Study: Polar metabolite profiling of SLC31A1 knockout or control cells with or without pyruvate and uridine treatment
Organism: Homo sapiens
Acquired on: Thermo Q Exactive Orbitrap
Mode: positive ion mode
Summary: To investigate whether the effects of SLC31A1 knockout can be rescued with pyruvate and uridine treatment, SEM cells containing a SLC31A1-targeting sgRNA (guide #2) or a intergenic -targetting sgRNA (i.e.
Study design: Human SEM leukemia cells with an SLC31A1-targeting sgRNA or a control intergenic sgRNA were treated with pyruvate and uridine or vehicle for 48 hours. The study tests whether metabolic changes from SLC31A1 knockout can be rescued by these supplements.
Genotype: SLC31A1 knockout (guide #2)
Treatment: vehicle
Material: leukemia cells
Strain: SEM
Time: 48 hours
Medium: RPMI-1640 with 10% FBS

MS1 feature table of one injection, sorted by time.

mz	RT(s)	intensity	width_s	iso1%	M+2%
389.081	640	8.0e4	9	-	-
205.082	640	8.0e4	23	-	-
242.066	640	7.9e4	29	-	-
348.091	640	7.8e4	74	-	-
345.080	640	7.7e4	66	-	-
200.041	640	7.6e4	17	-	-
438.135	640	7.3e4	17	-	-
173.044	640	5.9e4	14	-	-
486.125	640	5.9e4	21	-	-
258.080	640	5.5e4	24	-	-
480.133	640	4.6e4	101	-	-
426.067	640	4.5e4	15	-	-
299.037	640	4.3e4	21	-	-
328.076	640	4.1e4	17	-	-
313.052	640	4.0e4	14	-	-
346.075	640	3.6e4	11	-	-
216.087	641	4.0e5	8	-	-
505.069	641	4.0e5	9	-	-
303.081	641	3.9e5	18	-	-
213.087	641	3.3e5	9	-	-
319.076	641	3.3e5	23	-	-
258.110	641	2.1e5	12	-	-
430.090	641	2.0e5	15	41	-
203.103	641	1.9e5	9	-	-
195.076	641	1.6e5	21	-	-
252.993	641	1.6e5	47	-	-
313.066	641	1.5e5	20	-	-
155.082	641	1.5e5	40	-	-
428.073	641	1.5e5	9	-	-
201.087	641	1.4e5	11	-	-
229.082	641	1.2e5	26	-	-
251.095	641	1.1e5	23	-	-
153.066	641	9.6e4	36	-	-
383.117	641	9.4e4	32	-	-
233.077	641	8.5e4	62	-	-
129.066	641	8.2e4	35	-	-
346.123	641	7.1e4	15	-	-
376.133	641	5.8e4	73	-	-
190.071	641	5.5e4	21	-	-
175.071	641	5.3e4	12	-	-
